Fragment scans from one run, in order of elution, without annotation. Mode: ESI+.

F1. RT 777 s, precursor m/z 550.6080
200.0873 (416) 237.1663 (541) 280.2644 (583) 281.1500 (708) 298.3356 (458) 318.1811 (375) 364.2850 (937) 379.2611 (708) 383.1707 (416) 448.3393 (375) 472.6613 (999) 509.3564 (624) 510.3351 (375) 510.3922 (395) 522.2927 (416) 532.5070 (375) 533.4108 (562)

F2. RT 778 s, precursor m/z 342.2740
95.0862 (290) 97.1006 (290) 116.0659 (290) 125.0908 (290) 145.0326 (275) 152.0036 (739) 153.0763 (347) 165.0372 (333) 181.0661 (261) 189.0158 (290) 201.0768 (261) 213.0662 (261) 225.1121 (261) 240.0869 (275) 243.0974 (304) 256.2160 (319) 257.1841 (261) 259.1662 (521) 300.1761 (347) 301.0762 (844) 301.0906 (434) 301.1765 (347) 309.1808 (347) 313.2013 (724) 326.1943 (261) 327.2115 (999)

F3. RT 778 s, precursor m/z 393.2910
81.0727 (629) 85.1036 (269) 95.0892 (999) 107.0821 (213) 107.9645 (449) 109.1006 (438) 121.1017 (247) 123.1221 (225) 124.1181 (281) 147.1211 (292) 149.1338 (393) 152.0610 (337) 161.1319 (213) 163.1512 (573) 166.0380 (359) 177.1563 (225) 178.9491 (460) 203.1821 (629) 207.2144 (471) 219.2113 (236) 233.2108 (247) 247.2438 (213) 252.1886 (247) 261.2666 (617) 263.1826 (236) 270.2816 (752) 271.2796 (225) 291.2144 (292) 316.3559 (269) 343.3342 (471) 344.3572 (236) 352.3535 (225) 353.2026 (236) 353.2995 (281) 375.2857 (258) 391.3092 (337)

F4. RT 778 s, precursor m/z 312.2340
87.0400 (285) 94.0827 (698) 98.9865 (999) 130.1206 (634) 142.0668 (666) 159.1566 (555) 171.0826 (365) 172.1080 (317) 173.1128 (349) 174.1254 (333) 184.1127 (285) 190.0984 (444) 197.0796 (412) 199.1398 (397) 227.1231 (301) 230.1449 (397) 240.0863 (698) 240.1761 (349) 241.0943 (397) 255.1014 (285) 256.1286 (428) 267.1155 (317) 268.2530 (285) 271.1585 (285) 282.1164 (349) 297.1162 (444)

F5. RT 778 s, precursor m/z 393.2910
71.0449 (280) 77.0412 (219) 83.0986 (463) 91.0211 (256) 107.0832 (244) 121.1088 (670) 123.1162 (304) 125.0219 (402) 133.0815 (244) 136.1259 (231) 137.1286 (268) 149.1306 (621) 163.1479 (244) 177.1574 (366) 178.1713 (231) 184.9836 (292) 217.2017 (999) 220.1037 (292) 221.1460 (451) 233.2368 (865) 245.2259 (463) 259.2421 (292) 265.0447 (231) 270.2678 (560) 270.2950 (292) 281.1780 (280) 291.1625 (341) 321.8570 (256) 335.2440 (304) 349.1475 (438) 350.1102 (231) 352.2813 (304) 352.3519 (488) 352.3681 (329) 353.2899 (256) 393.2938 (244)

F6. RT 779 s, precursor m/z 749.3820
123.1131 (37) 187.1245 (40) 221.1319 (38) 252.1949 (33) 294.1754 (33) 309.2002 (133) 379.1653 (99) 418.5035 (44) 453.1052 (80) 453.1246 (35) 453.3545 (62) 549.9746 (40) 587.3844 (38) 589.3524 (44) 644.7604 (40) 650.4027 (53) 661.4426 (37) 668.5613 (46) 709.4294 (33) 721.5137 (37) 749.3881 (999)

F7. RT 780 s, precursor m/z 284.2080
60.0787 (55) 89.0877 (101) 145.0285 (55) 146.1088 (58) 157.1046 (74) 163.1005 (55) 171.1051 (77) 185.1233 (199) 198.1319 (751) 199.1364 (999) 200.1461 (74) 215.1003 (61) 224.0981 (55) 238.1771 (95) 255.1510 (61) 267.0934 (67)

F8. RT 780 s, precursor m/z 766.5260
87.0469 (48) 131.0694 (39) 133.0821 (39) 297.1747 (43) 301.1647 (39) 301.9673 (54) 305.1813 (61) 327.1302 (54) 329.1398 (39) 337.1808 (154) 377.2688 (39) 400.2429 (46) 401.2504 (46) 452.9860 (43) 454.1976 (43) 529.3671 (39) 545.3021 (39) 549.3803 (59) 559.3753 (65) 567.4105 (41) 583.3810 (50) 597.0253 (39) 637.4615 (52) 679.4482 (46) 681.4086 (106) 728.1249 (41) 729.5916 (91) 749.1669 (61) 750.4603 (41) 766.5297 (999)

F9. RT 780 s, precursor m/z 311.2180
89.0635 (707) 98.9917 (438) 107.0876 (633) 133.0643 (585) 149.0830 (585) 151.0718 (512) 152.1520 (609) 185.0800 (658) 197.0869 (536) 201.0797 (512) 215.1882 (804) 223.0539 (438) 240.0699 (512) 254.1062 (585) 254.1906 (633) 257.1198 (585) 275.1746 (999) 281.1267 (536) 283.1861 (561)

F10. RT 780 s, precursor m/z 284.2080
57.0351 (43) 98.0724 (35) 107.0878 (50) 119.0830 (35) 142.0949 (31) 158.9698 (71) 171.1020 (43) 171.1089 (34) 185.1259 (38) 198.1290 (999) 199.1358 (799) 200.1141 (151) 200.1321 (37) 200.1417 (52) 201.8518 (50) 212.1541 (73) 212.1595 (38) 213.1547 (54) 229.1729 (61) 240.0973 (38) 241.0854 (37) 242.1827 (31) 284.2072 (90)

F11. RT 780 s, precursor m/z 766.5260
164.1201 (51) 181.0734 (42) 185.0800 (42) 207.1782 (44) 209.1314 (49) 213.0831 (49) 242.1907 (105) 275.1570 (56) 283.1635 (42) 288.1586 (70) 324.2098 (130) 348.2450 (102) 357.2831 (114) 370.1726 (70) 435.1409 (47) 444.7147 (44) 448.3090 (63) 451.2412 (77) 489.3506 (61) 507.1183 (79) 551.7404 (51) 590.4911 (42) 590.5258 (77) 590.5507 (49) 598.3541 (44) 610.3414 (51) 638.3713 (51) 647.5001 (44) 654.8743 (61) 694.4396 (56) 699.4235 (42) 703.5634 (54) 707.4711 (44) 741.6022 (75) 742.5583 (56) 766.5148 (999)

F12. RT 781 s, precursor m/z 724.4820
107.9640 (400) 229.1390 (400) 287.1943 (400) 311.1969 (466) 387.2410 (466) 391.2857 (466) 425.2821 (444) 425.3030 (511) 443.2585 (822) 450.2808 (422) 453.3194 (666) 454.4336 (466) 525.3082 (444) 540.2978 (444) 550.3499 (733) 553.8849 (777) 563.3173 (400) 578.5321 (466) 599.3215 (755) 620.9125 (400) 664.4462 (466) 685.4321 (999) 710.3091 (444) 710.8820 (599)

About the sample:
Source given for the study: cover crops
Preparation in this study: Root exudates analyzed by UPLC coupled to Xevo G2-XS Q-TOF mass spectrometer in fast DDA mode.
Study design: Root exudates of about 19 cover crop species were profiled by untapped LC-MS/MS in data-dependent acquisition mode. Each species has about three replicates, alongside pooled QC and blank samples. The design supports comparing exudate profiles between species.
This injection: material: root exudate
Project: CoverCrop RootExudates LCMS/MS DDA
